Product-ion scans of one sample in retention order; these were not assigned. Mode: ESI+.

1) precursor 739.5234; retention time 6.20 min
184.072 33
680.496 2
681.468 9
698.498 5
717.586 100

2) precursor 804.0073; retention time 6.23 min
184.072 15
621.480 15
745.471 15
751.567 6
782.562 4
783.567 6
794.563 100

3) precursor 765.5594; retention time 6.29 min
184.073 29
185.075 4
579.530 16
580.535 28
623.500 5
624.504 69
732.547 4
733.554 100

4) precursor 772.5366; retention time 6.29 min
184.072 19
185.076 4
385.272 5
388.258 2
579.530 13
580.536 30
583.543 3
623.498 5
624.503 77
732.547 3
733.552 23
765.539 100

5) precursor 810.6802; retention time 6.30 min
184.073 100
185.075 24
186.077 11
385.270 7
388.257 3
579.531 8
580.534 15
581.537 4
583.545 4
623.500 3
624.501 39
631.503 3
733.550 14
765.534 65
772.568 96
807.986 4

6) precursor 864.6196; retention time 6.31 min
184.072 9
623.499 2
624.503 2
645.482 14
765.527 5
769.471 14
772.567 7
806.565 24
810.583 100
828.544 80
828.668 2
864.623 6

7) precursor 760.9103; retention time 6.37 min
124.999 4
184.073 100
185.076 47
186.077 23
717.587 6
758.138 9

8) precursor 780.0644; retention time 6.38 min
184.073 60
185.077 16
186.078 7
597.484 6
721.473 8
758.567 15
759.570 21
760.574 100
761.577 2

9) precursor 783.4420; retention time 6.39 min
125.000 4
184.073 100
184.961 2
185.076 24
781.062 10

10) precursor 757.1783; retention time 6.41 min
184.072 100
185.076 7
755.583 3

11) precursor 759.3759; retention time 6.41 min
86.098 4
125.000 9
184.073 100
184.850 3
184.863 4
184.960 8
185.075 33
496.337 3
497.341 4
576.503 2
756.557 3
757.140 19
757.554 2

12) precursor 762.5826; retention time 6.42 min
124.999 2
184.073 44
185.076 13
186.077 7
187.080 2
759.570 21
762.580 100

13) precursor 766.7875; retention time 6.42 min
184.073 25
625.514 3
758.566 100
759.568 4
762.579 35

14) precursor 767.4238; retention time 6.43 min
184.073 22
758.566 100
759.569 24
762.576 2

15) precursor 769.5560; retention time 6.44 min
184.073 17
579.532 5
580.536 45
597.483 3
721.475 3
752.547 3
758.567 100
759.569 32
767.573 9

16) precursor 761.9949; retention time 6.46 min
124.999 3
184.072 100
185.075 35
186.077 26
187.080 3
359.257 5
361.271 5
388.259 3
390.275 4
599.499 35
607.503 6
740.518 34
748.523 50

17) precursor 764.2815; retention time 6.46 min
184.072 15
185.075 6
186.077 4
579.530 17
623.500 11
740.518 3
748.522 3
761.573 100
762.576 9

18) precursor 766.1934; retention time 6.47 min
184.072 43
339.286 3
579.528 50
580.530 2
581.537 4
623.499 29
625.513 55
748.521 3
758.561 4
761.574 100
762.576 9
764.536 56

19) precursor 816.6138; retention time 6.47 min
184.072 37
339.287 2
579.528 10
581.537 3
623.500 9
625.514 44
758.565 87
761.572 28
762.579 3
764.539 16
766.563 100
808.570 3

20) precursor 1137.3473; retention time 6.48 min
184.072 8
625.515 6
758.564 100
759.565 12
761.574 5
764.536 2
766.561 16
816.604 10

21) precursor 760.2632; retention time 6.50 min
124.999 3
184.073 100
185.076 30
186.077 11
758.135 5
758.564 5

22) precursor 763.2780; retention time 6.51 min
124.999 2
184.073 60
185.076 19
186.077 9
759.568 8
760.572 100

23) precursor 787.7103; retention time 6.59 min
184.073 100
185.076 30
186.077 18
783.568 64
785.063 5

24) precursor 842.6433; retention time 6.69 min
184.073 32
625.517 2
766.571 44
784.582 100
842.632 24

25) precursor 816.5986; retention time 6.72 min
184.073 31
624.502 6
748.495 7
758.566 33
792.587 19
807.569 100
808.583 7
816.589 71

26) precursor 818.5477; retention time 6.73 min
184.073 100
758.565 31
760.577 7
792.587 6
807.569 35
808.582 4
815.985 4
816.589 62

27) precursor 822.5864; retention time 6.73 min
184.073 31
762.468 2
816.589 3
818.602 96
822.596 100

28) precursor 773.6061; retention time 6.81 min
184.073 100
185.076 13
769.591 46
771.111 3

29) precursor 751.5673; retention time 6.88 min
184.073 24
361.273 27
362.276 30
364.260 2
387.288 4
388.291 7
390.276 19
391.280 16
484.282 2
485.282 3
610.525 27
733.531 3
744.586 100

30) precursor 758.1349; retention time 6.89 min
184.073 100
185.076 3
361.272 3
362.276 3
390.276 2
610.525 4
744.587 3
751.544 30
756.136 2

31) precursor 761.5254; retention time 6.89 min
86.097 3
125.000 6
184.073 100
184.850 3
184.864 2
184.960 6
185.075 30
496.338 2
497.341 3
758.566 5
759.148 16

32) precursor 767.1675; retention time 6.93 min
184.072 26
185.075 6
186.077 4
762.583 2
763.590 100

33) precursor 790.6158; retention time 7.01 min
184.072 30
185.076 5
186.077 4
629.538 6
770.600 100
790.608 73

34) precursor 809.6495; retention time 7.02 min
184.073 33
626.517 1
651.531 3
750.503 2
770.599 1
786.594 2
790.605 3
791.637 1
792.584 12
807.051 1
809.643 100

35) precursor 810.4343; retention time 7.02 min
86.097 3
125.000 6
184.072 100
184.850 3
184.862 4
184.959 7
185.066 6
185.166 5
524.367 6
526.324 3
808.002 23

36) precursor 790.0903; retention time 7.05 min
125.000 4
184.073 100
185.076 14
186.077 10
524.369 3
786.596 52

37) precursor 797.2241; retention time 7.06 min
184.072 40
185.075 9
186.077 6
749.508 3
786.593 41
787.598 4
788.600 5
789.605 100
790.607 66

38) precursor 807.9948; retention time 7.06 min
184.073 100
185.076 9
603.535 4
625.511 15
749.505 18
760.583 3
761.584 2
782.557 2
786.596 98
787.599 66
788.602 22
789.604 73
790.607 43
796.606 17
797.614 80

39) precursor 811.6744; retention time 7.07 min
125.000 4
184.073 100
184.960 2
185.076 29
786.595 3
787.601 2
808.578 6
809.003 12

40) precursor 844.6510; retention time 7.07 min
184.073 58
185.076 9
786.597 81
811.600 100

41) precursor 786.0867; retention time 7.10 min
86.097 2
125.000 6
184.073 100
184.850 3
184.863 3
184.959 6
185.065 5
185.167 4
502.327 2
524.368 5
603.531 2
784.079 18
784.582 3

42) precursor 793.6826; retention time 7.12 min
124.999 3
184.073 88
185.075 3
524.368 2
652.535 11
760.582 7
786.597 100

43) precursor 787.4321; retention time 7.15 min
86.098 3
125.000 6
184.072 100
184.850 2
184.864 2
184.960 6
185.075 31
525.369 3
603.531 2
744.576 3
748.582 4
785.077 19

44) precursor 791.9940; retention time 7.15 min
124.999 3
184.073 91
185.076 20
787.599 100

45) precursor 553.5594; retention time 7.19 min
252.268 4
253.271 4
264.268 50
265.271 48
282.278 5
283.282 6
505.515 3
517.515 11
534.521 3
535.524 100

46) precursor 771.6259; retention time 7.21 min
184.073 28
185.076 1
361.273 1
363.288 1
364.260 2
389.304 8
392.291 1
512.313 1
611.538 4
630.549 4
752.556 28
769.146 1
771.622 100

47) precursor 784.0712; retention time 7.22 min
184.073 40
771.617 2
774.599 100

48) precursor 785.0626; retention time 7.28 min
184.073 80
185.076 4
385.272 22
392.290 10
635.536 8
776.558 100

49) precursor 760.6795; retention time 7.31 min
124.999 3
184.073 100
185.075 20
579.532 4
603.532 2
720.576 3
742.626 5
744.584 24
758.190 6

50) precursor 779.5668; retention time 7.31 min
184.073 23
629.545 15
638.555 11
760.581 15
760.636 10
770.602 100
779.575 23

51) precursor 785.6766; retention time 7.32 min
184.073 100
629.547 4
638.554 7
760.584 4
760.631 5
767.641 3
770.601 33
779.573 12
783.129 3

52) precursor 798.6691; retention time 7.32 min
184.073 75
185.076 4
785.567 2
785.649 100
786.597 5

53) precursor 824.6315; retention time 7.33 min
184.073 35
812.612 24
820.618 100

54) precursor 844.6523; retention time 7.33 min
184.073 33
786.597 44
812.612 18
820.618 78
824.614 100
844.641 18

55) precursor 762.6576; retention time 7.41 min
125.000 4
184.073 100
184.960 3
185.074 3
510.353 3
752.555 4
760.157 11

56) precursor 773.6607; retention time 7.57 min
184.073 100
185.075 6
771.157 3

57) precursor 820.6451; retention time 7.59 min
184.073 51
185.075 3
761.533 2
762.596 70
789.615 100

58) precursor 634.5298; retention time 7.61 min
149.022 5
239.095 11
263.234 3
285.008 8
299.062 10
303.023 3
311.256 11
313.273 60
337.272 44
339.288 16
355.068 33
373.079 7
391.283 8
415.036 4
415.125 5
575.500 100
593.509 8
599.501 13
610.181 96
610.539 46
617.508 12
634.537 10

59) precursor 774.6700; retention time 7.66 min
184.072 100
185.075 13
495.261 3
551.325 4
580.533 9
607.385 5
663.447 15
721.502 78
756.636 3
772.165 2

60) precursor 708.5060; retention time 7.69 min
439.199 3
495.261 17
551.324 23
607.386 31
663.449 65
708.508 100

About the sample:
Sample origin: Homo sapiens
This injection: material: plasma
Title: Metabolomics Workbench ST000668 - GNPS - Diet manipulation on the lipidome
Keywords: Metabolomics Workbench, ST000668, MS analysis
